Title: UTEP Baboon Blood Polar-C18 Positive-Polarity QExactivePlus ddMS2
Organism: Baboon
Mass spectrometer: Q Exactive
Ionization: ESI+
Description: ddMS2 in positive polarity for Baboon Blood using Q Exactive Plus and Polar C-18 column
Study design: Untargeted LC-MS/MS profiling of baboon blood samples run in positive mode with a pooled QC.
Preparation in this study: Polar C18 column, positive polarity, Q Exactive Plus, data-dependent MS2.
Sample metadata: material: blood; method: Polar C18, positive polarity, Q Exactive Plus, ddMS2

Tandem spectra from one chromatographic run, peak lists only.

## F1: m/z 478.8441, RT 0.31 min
226.951 35
216.923 100
214.056 10
206.894 11
191.040 11
176.041 17
169.986 7
164.029 7
162.050 15
160.035 37
158.964 26
140.068 9
135.003 11
120.003 19
98.919 12
96.922 12
90.977 57
80.948 89

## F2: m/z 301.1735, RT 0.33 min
191.040 10
189.073 85
184.094 53
176.041 10
174.014 19
166.084 29
164.920 5
164.029 12
162.050 8
154.969 14
141.072 5
140.068 100
136.048 19
135.003 28
132.987 13
125.021 25
120.003 11
80.948 10

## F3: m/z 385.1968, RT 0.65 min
345.016 15
343.068 8
269.031 3
231.084 8
205.038 3
191.023 3
178.106 3
177.102 30
176.992 5
176.066 3
161.079 9
160.076 100

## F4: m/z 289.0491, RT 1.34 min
289.049 5
284.070 7
280.068 5
279.065 38
262.058 12
261.055 100
249.061 25
243.043 8
235.075 5
217.065 9
215.049 5
192.033 6
187.028 5
174.023 4
114.063 3
113.060 5
84.960 4
56.965 4

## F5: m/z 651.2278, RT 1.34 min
448.137 19
447.134 100
430.107 17
402.112 11
316.060 9
284.070 4
279.065 30
262.058 8
261.055 93
243.043 9
217.065 3
205.097 6
188.071 13

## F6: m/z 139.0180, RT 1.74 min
128.951 4
116.966 100
115.970 7
114.971 9
114.089 8
111.968 4
110.060 5
98.956 7
97.065 5
94.065 5
93.070 4
83.049 3
80.945 15
74.096 86
56.965 13

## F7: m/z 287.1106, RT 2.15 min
287.110 100
114.063 1
113.060 16
69.034 1

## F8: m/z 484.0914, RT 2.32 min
306.035 12
305.032 100
304.021 4
287.021 28
263.021 24
245.011 29
230.011 4
206.995 38
203.000 3
188.984 45
184.990 4
176.985 27
170.974 6
164.984 4
158.974 23
150.969 5
146.974 16
132.958 5

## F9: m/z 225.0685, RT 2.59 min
225.068 3
208.042 14
207.038 100
206.055 12
180.047 6
179.043 48
170.072 9
142.078 10

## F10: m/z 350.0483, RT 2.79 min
309.021 4
308.967 11
304.017 19
286.006 41
282.003 6
281.000 74
267.993 6
263.992 9
262.990 100
244.979 15
241.016 5
217.038 5
199.028 49
181.017 34
170.064 22
163.006 7
132.011 18
117.055 14

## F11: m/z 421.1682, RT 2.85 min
421.168 100
362.150 2
361.147 11
301.126 1

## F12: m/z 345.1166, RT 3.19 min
345.116 100
285.094 18
273.094 10
188.061 4
187.058 84

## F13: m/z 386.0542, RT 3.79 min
345.026 17
344.044 6
327.102 5
326.129 15
325.126 100
321.027 14
304.019 4
303.016 30
265.105 18
254.995 3
249.006 8
246.990 4
242.995 6
228.979 5
200.985 4
188.985 22
167.068 14
146.974 4

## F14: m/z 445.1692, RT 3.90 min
445.169 100
386.150 4
385.147 22
325.127 1
140.068 1
117.055 1
89.060 1
75.044 1

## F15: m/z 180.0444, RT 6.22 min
155.975 3
140.068 100
139.988 26
139.018 5
116.972 27
116.002 8
97.991 17
74.096 9
56.965 28

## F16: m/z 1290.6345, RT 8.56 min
638.308 25
637.304 100
582.245 15
581.242 71
526.183 5
525.180 29
469.117 7
393.086 12
337.023 13

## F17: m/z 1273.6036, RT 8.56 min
638.308 22
637.305 91
582.246 21
581.242 100
526.184 7
525.180 44
469.117 12
393.086 19
337.023 29
239.047 4
184.073 4
147.117 5

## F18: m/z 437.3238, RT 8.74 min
437.324 100
378.306 4
377.303 18
184.073 1
86.096 1
57.070 1

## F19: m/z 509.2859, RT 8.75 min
463.303 8
409.243 19
408.241 76
385.225 7
368.217 23
367.214 100
365.198 18
363.184 8
255.089 9
226.037 12
213.042 10
212.022 12
203.021 19
199.026 15
195.068 8
189.006 28
185.011 13
174.990 11

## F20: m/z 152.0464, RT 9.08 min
115.964 5
112.018 38
111.020 100
110.020 6
100.014 4
89.002 9
88.004 23
78.999 3

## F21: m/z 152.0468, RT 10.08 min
115.964 4
112.018 38
111.020 100
110.020 8
100.014 4
97.010 4
89.002 8
88.004 21
87.004 3
78.999 3
